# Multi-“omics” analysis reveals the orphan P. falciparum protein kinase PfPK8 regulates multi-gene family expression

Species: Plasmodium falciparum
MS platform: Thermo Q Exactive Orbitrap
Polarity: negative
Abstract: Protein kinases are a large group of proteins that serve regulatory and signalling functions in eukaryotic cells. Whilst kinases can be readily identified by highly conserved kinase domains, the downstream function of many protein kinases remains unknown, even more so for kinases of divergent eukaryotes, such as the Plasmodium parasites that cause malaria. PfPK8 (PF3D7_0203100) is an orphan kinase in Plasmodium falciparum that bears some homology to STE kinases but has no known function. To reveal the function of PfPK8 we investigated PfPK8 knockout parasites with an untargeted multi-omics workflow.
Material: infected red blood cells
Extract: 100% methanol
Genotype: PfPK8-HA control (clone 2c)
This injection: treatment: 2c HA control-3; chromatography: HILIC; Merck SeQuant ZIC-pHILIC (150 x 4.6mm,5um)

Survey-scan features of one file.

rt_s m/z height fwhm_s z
238 163.062 9.1e5 34 -
238 225.025 8.2e5 32 -
238 301.238 7.3e5 10 1
238 241.039 6.8e5 19 -
238 301.218 5.6e5 13 -
238 463.095 5.5e5 20 1
239 241.217 1.6e6 12 1
239 285.207 5.7e5 9 1
239 255.197 7.3e5 6 -
239 255.255 6.9e5 7 -
239 283.290 5.5e5 12 -
240 389.076 1.1e6 30 -
240 269.212 9.4e5 10 1
240 271.192 9.1e5 9 1
240 314.079 7.0e5 35 -
240 638.508 5.7e5 24 -
241 371.066 5.6e6 29 1
241 299.044 1.5e6 32 -
241 738.507 1.2e6 42 -
241 665.536 1.1e6 28 -
242 298.047 2.7e6 34 -
242 315.058 1.4e6 33 1
242 740.523 1.3e6 47 1
242 257.176 1.3e6 9 -
242 868.571 8.1e5 20 1
242 736.492 6.1e5 27 1
243 819.559 1.2e6 51 -
244 299.187 5.4e5 10 -
245 165.041 4.1e6 40 -
245 313.078 2.7e6 35 -
245 199.170 2.0e6 11 1
245 792.542 1.6e6 45 -
245 844.570 1.3e6 41 1
245 712.492 1.2e6 42 1
245 637.504 1.2e6 25 -
245 764.521 1.1e6 28 1
245 842.555 1.1e6 28 -
245 663.521 9.0e5 27 -
246 243.160 1.3e6 9 1
246 816.539 1.0e6 36 -
246 847.590 8.5e5 49 -
247 818.555 2.7e6 46 -
247 639.520 7.3e5 26 1
247 743.543 6.3e5 49 -
247 285.171 5.3e5 11 -
248 793.547 7.2e5 44 -
249 766.535 9.7e5 50 -
249 806.554 6.6e5 47 -
249 185.155 6.1e5 9 1
249 817.543 5.5e5 25 -
250 253.075 7.6e5 14 1
250 241.056 7.0e5 39 1
251 227.165 6.0e5 9 1
252 239.060 6.4e6 40 -
252 229.145 1.6e6 9 1
252 846.586 1.5e6 91 -
252 240.060 1.2e6 38 -
253 820.571 7.7e6 88 1
253 716.523 2.8e6 48 -
253 171.139 1.7e6 10 1
253 714.508 1.5e6 49 1
253 742.539 1.4e6 46 -
253 375.275 1.3e6 26 -
253 849.607 8.9e5 144 1
253 795.561 7.2e5 49 -
254 403.306 1.5e6 29 1
257 848.602 1.8e6 144 -
257 794.555 1.7e6 73 -
257 213.150 7.0e5 11 1
258 597.304 8.4e5 14 -
259 215.129 1.9e6 9 1
259 599.320 1.2e6 16 1
260 157.123 3.4e6 11 1
265 205.160 9.5e5 43 -
268 201.113 1.9e6 9 1
270 143.108 1.5e6 13 1
279 285.207 5.4e5 7 1
280 187.098 2.2e6 8 1
282 129.092 7.7e5 9 1
284 207.012 7.5e5 14 1
285 556.326 6.3e5 10 1
285 271.191 6.6e5 6 1
285 452.279 5.5e5 8 1
286 173.082 1.7e6 6 1
286 171.103 9.8e5 6 1
286 313.119 6.4e5 7 1
286 215.093 6.1e5 7 -
287 634.321 2.5e6 6 1
287 677.497 2.1e6 7 1
287 739.499 1.9e6 7 -
287 316.657 1.7e6 5 2
287 547.733 1.1e6 5 2
287 115.076 1.0e6 6 -
287 298.190 8.4e5 5 2
287 364.820 7.9e5 5 3
287 157.087 6.4e5 6 -
287 257.176 5.9e5 6 1
288 528.267 7.8e6 6 1
288 371.219 6.7e6 6 1
288 185.106 4.1e6 6 2
288 474.236 3.1e6 6 1
288 236.614 1.6e6 5 2
288 370.235 1.3e6 6 -
288 159.066 1.0e6 6 -
288 468.246 8.8e5 6 1
288 229.144 7.8e5 6 1
288 243.160 7.1e5 6 -
288 498.257 7.1e5 6 1
288 391.209 6.6e5 5 1
288 101.061 5.7e5 11 -
288 454.231 5.5e5 6 1
289 451.329 4.6e6 7 1
289 513.329 2.3e6 7 -
289 129.056 6.4e5 26 -
289 296.797 5.5e5 6 3
290 514.327 1.5e6 8 1
290 713.475 7.6e5 11 -
291 487.306 2.9e6 9 1
295 257.151 6.6e5 18 -
331 109.004 8.8e5 21 -
335 109.004 9.7e5 9 -
344 382.173 6.9e5 57 -
347 109.004 9.7e5 8 -
367 109.004 1.1e6 24 -
377 740.523 6.9e5 144 -
383 415.183 6.1e5 62 -
411 717.527 1.3e6 131 1
417 744.555 2.0e6 116 -
417 861.549 6.0e5 88 1
418 864.569 1.1e6 90 -
419 109.004 1.5e6 47 -
433 109.004 1.6e6 14 -
433 786.529 7.2e5 75 1
434 788.545 2.5e6 80 -
434 863.565 2.2e6 90 -
434 835.532 7.5e5 71 -
440 789.548 1.2e6 80 -
440 745.558 9.1e5 115 -
458 873.670 8.5e5 27 1
460 875.684 6.2e5 28 1
461 293.176 9.3e5 63 -
461 221.082 5.8e5 31 1
462 227.202 5.5e6 59 1
462 114.936 2.1e6 37 1
462 129.092 1.5e6 23 1
462 171.103 9.1e5 12 1
462 213.161 8.7e5 21 1
462 149.994 7.3e5 78 -
462 143.108 7.2e5 26 -
463 763.561 3.1e6 10 1
463 151.015 2.4e6 85 1
463 109.004 2.1e6 35 1
463 193.051 8.9e5 16 1
463 393.769 6.1e5 62 1
463 157.123 5.7e5 78 -
463 154.087 5.3e5 12 1
464 241.156 1.5e6 10 1
465 385.234 2.1e7 6 1
465 115.076 6.9e6 6 1
465 327.229 7.3e5 6 -
465 439.329 6.6e5 7 -
465 199.098 6.0e5 9 -
466 353.049 1.5e7 5 1
466 599.320 5.4e6 6 1
466 214.145 2.4e6 6 1
466 159.066 2.4e6 5 1
466 237.125 2.3e6 10 1
466 597.305 1.3e6 6 1
466 478.294 1.3e6 5 1
466 157.051 1.1e6 6 -
466 371.059 9.5e5 5 1
466 480.309 7.9e5 6 1
466 571.289 7.8e5 5 -
466 200.129 6.7e5 5 -
466 171.066 6.3e5 6 -
466 352.065 6.3e5 6 -
466 805.385 6.3e5 6 1
466 391.285 6.2e5 5 1
466 467.324 6.1e5 7 -
466 157.087 5.9e5 6 -
466 173.082 5.8e5 10 -
466 176.021 5.7e5 4 -
466 611.402 5.6e5 5 1
466 242.176 5.6e5 5 -
466 440.311 5.4e5 6 1
466 127.076 5.4e5 6 -
466 582.342 5.4e5 6 1
466 584.357 5.3e5 6 1
467 451.329 3.0e7 6 1
467 677.497 1.8e7 5 1
467 513.329 1.5e7 6 1
467 225.161 1.5e7 5 1
467 739.498 1.4e7 5 1
467 474.235 6.6e6 6 1
467 101.061 6.5e6 4 -
467 138.056 3.7e6 6 1
467 487.306 3.4e6 8 1
467 129.056 3.3e6 5 1
467 121.029 2.4e6 5 1
467 127.040 2.2e6 5 1
467 213.012 2.0e6 5 2
467 117.056 1.8e6 5 -
467 316.657 1.5e6 4 2
467 452.283 1.3e6 6 1
467 634.320 1.3e6 5 1
467 201.124 1.3e6 5 -
467 143.071 1.3e6 5 -
467 254.698 1.2e6 6 -
467 524.300 1.0e6 7 1
467 99.009 1.0e6 5 -
467 131.035 1.0e6 6 -
467 227.140 1.0e6 6 1
467 229.155 9.2e5 5 -
467 87.045 8.8e5 7 -
467 145.051 8.5e5 5 -
467 190.054 7.6e5 5 -
467 242.140 7.5e5 5 -
467 556.325 7.5e5 6 1
467 271.167 7.3e5 4 -
467 527.346 7.1e5 5 1
467 498.258 7.0e5 5 1
467 143.035 6.9e5 5 -
467 313.119 6.9e5 4 -
467 85.029 6.6e5 7 -
467 468.246 5.9e5 5 -
467 215.093 5.8e5 10 -
467 391.209 5.4e5 5 -
468 528.267 9.2e6 6 1
468 236.614 2.9e6 6 2
468 128.035 1.9e6 6 -
468 134.047 1.6e6 6 -
468 187.109 1.5e6 6 1
468 369.251 1.3e6 6 1
468 667.422 8.9e5 6 2
468 370.234 7.5e5 6 1
468 122.025 7.1e5 5 -
468 133.992 7.0e5 4 -
468 121.041 6.9e5 4 -
470 454.316 7.4e5 8 1
470 713.474 5.8e5 12 1
480 109.004 1.1e6 12 -
481 308.125 8.5e5 35 -
487 535.290 8.5e5 41 1
492 217.119 6.5e5 44 -
497 109.004 8.3e5 4 -
503 109.004 9.7e5 13 -
519 89.024 3.0e6 9 -
531 89.024 6.5e6 12 -
535 915.596 1.0e6 56 1
546 89.024 1.3e7 15 -
550 613.389 1.6e6 14 1
550 220.101 6.4e6 14 1
551 458.200 9.3e5 14 1
553 90.027 6.5e5 34 -
555 237.123 1.2e6 6 -
556 89.024 1.6e7 15 -
558 237.117 2.3e6 4 -
559 237.071 1.3e6 12 -
560 237.100 1.9e6 19 -
562 237.066 2.0e6 14 -
566 237.117 2.2e6 9 1
566 237.071 1.6e6 7 -
569 237.124 1.8e6 7 -
573 237.059 1.3e6 19 -
577 237.111 2.3e6 13 -
581 237.058 1.2e6 6 -
582 237.117 2.9e6 7 -
583 237.071 2.2e6 8 -
584 237.052 7.0e5 31 -
584 237.066 3.2e6 10 1
585 237.123 1.9e6 18 -
586 155.010 8.1e5 22 -
587 237.131 7.1e5 24 -
589 111.020 5.8e5 29 -
591 237.111 2.4e6 16 -
591 481.161 6.3e5 12 1
597 485.192 7.1e5 23 1
599 237.117 3.5e6 13 1
599 237.071 1.9e6 11 -
600 128.035 7.3e6 27 1
604 247.093 5.6e5 22 -
604 654.285 5.3e5 19 1
605 415.183 3.0e6 23 1
606 237.123 1.8e6 7 -
607 653.282 1.5e6 24 -
608 135.031 5.7e6 11 1
608 373.130 7.3e5 9 1
611 237.100 2.5e6 12 -
613 689.428 2.0e6 131 -
614 164.072 3.9e6 16 1
615 237.131 6.7e5 22 -
616 144.030 5.4e5 21 -
626 237.066 6.1e6 5 1
626 237.111 4.8e6 12 -
626 237.124 2.6e6 7 1
626 146.046 1.6e6 24 -
626 690.431 9.6e5 100 -
628 237.138 7.8e5 9 -
628 713.289 1.8e6 22 -
629 951.387 1.0e6 39 1
631 237.091 3.9e8 20 1
631 475.190 3.3e7 19 1
631 299.092 6.5e6 22 1
631 1189.486 5.6e5 34 -
632 714.292 6.2e5 22 1
634 237.051 1.6e6 7 -
634 237.144 5.3e5 8 -
636 237.071 4.4e6 17 -
643 237.111 9.6e5 7 -
644 497.172 8.5e5 12 1
647 915.596 9.3e5 17 1
647 259.073 7.9e5 29 1
648 157.025 1.2e6 15 1
649 135.031 5.8e5 12 -
650 130.087 1.1e7 15 1
650 259.130 1.3e6 17 1
652 267.074 1.0e6 13 1
656 382.173 5.0e6 17 1
657 514.325 1.2e6 71 1
657 109.004 7.7e5 27 -
657 233.078 7.0e5 19 1
657 740.495 6.5e5 71 -
667 245.114 5.9e5 19 1
672 332.146 2.2e6 20 1
672 513.329 7.6e5 78 -
675 677.497 7.4e5 81 -
676 451.329 1.6e6 79 -
678 130.087 6.2e6 15 1
684 185.093 3.8e6 18 1
684 739.498 6.0e5 83 -
684 109.004 5.8e5 15 -
689 215.104 3.1e6 20 1
692 148.044 9.7e5 12 -
695 203.083 3.5e6 16 1
698 175.072 6.8e5 18 1
704 166.054 1.2e6 89 -
712 242.078 7.7e5 13 1
714 211.084 1.1e6 21 1
714 205.083 5.9e5 19 1
715 225.099 8.3e5 15 1
721 165.019 1.5e6 93 -
721 109.004 6.9e5 216 -
725 135.030 1.7e6 22 -
726 251.115 6.8e5 15 1
729 305.045 1.1e6 49 -
735 245.114 6.7e5 15 1
736 150.042 1.3e6 15 -
741 246.061 1.9e6 16 1
741 197.808 1.7e6 4 -
741 195.811 1.5e6 4 -
741 199.805 8.9e5 5 -
741 128.072 6.5e5 13 1
745 385.234 7.4e5 167 1
746 245.043 5.4e6 13 1
746 179.056 4.5e6 13 1
746 217.048 1.4e6 41 -
746 371.219 8.6e5 52 -
746 171.078 5.5e5 11 1
747 253.086 7.4e5 14 1
748 116.072 4.3e6 12 1
748 302.136 7.3e5 12 1
749 96.970 1.6e7 15 -
751 232.094 1.1e6 19 -
753 96.970 1.9e7 4 -
753 318.061 9.0e5 12 -
753 282.084 6.8e5 13 -
755 197.808 2.0e6 3 -
755 195.811 1.6e6 4 -
755 199.805 9.3e5 6 -
755 96.976 5.4e5 12 -
756 92.928 7.4e5 19 -
756 145.062 7.3e5 14 1
757 330.061 3.1e6 12 1
757 94.925 6.2e5 22 -
757 165.040 5.3e5 15 -
761 197.808 5.3e5 5 -
762 112.986 3.1e7 46 -
762 321.049 9.4e6 14 1
763 96.970 2.3e7 17 1
763 346.056 1.5e6 29 1
763 114.056 1.1e6 13 1
764 94.925 5.9e5 12 -
765 113.989 7.6e5 42 -
767 229.083 6.5e5 42 -
769 325.115 9.3e6 11 1
769 197.808 2.7e6 3 -
769 195.811 2.0e6 3 -
769 199.805 1.3e6 5 -
769 275.089 1.1e6 22 1
769 112.994 5.8e5 20 -
771 174.986 1.1e6 49 -
771 216.043 7.2e5 9 -
771 326.065 6.9e5 10 1
771 176.056 6.1e5 13 1
771 231.099 5.3e5 39 -
772 376.136 4.4e6 9 1
772 713.474 3.4e6 56 1
772 245.078 1.2e6 11 1
773 487.306 4.0e6 64 1
776 180.067 4.6e6 14 1
